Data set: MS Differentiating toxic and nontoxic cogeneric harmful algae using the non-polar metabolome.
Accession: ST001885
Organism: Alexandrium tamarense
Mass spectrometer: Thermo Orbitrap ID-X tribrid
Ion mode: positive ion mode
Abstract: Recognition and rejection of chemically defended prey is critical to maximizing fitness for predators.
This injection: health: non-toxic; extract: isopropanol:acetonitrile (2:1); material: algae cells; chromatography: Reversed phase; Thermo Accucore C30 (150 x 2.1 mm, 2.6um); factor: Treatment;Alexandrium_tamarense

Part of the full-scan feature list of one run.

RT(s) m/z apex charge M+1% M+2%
45 784.490 2.5e6 1 45 -
45 613.341 2.3e6 1 33 -
45 657.367 1.8e6 1 27 -
45 636.398 1.5e6 2 67 -
45 701.393 1.4e6 - - -
45 828.516 1.3e6 1 51 -
45 872.542 1.0e6 1 57 -
45 548.346 9.9e5 2 48 -
45 570.359 9.6e5 2 55 -
45 445.288 8.7e5 - - -
45 467.301 8.6e5 2 38 -
45 179.074 8.0e5 - - -
45 533.340 7.8e5 2 43 -
45 916.569 7.7e5 1 45 -
45 585.288 6.7e5 - - -
45 294.170 6.4e5 - - -
45 152.071 6.3e5 - - -
45 511.327 6.0e5 2 55 -
45 181.108 6.0e5 - - -
45 568.296 5.6e5 1 26 -
45 488.978 5.6e5 - - -
45 789.446 5.5e5 1 37 -
45 503.654 5.2e5 3 67 -
45 555.354 4.6e5 - - -
45 171.149 4.3e5 - - -
45 577.366 4.3e5 - - -
45 242.000 4.0e5 - - -
45 369.127 3.9e5 - - -
46 453.210 1.2e6 - - -
46 261.131 1.2e6 - - -
46 184.032 1.1e6 - - -
46 497.236 1.0e6 1 27 -
46 401.262 9.7e5 2 31 -
46 541.262 9.2e5 1 39 -
46 423.275 8.9e5 2 50 -
46 379.249 8.9e5 2 41 -
46 329.134 7.7e5 - - -
46 195.061 7.2e5 - - -
46 629.314 6.5e5 1 29 -
46 217.105 6.4e5 - - -
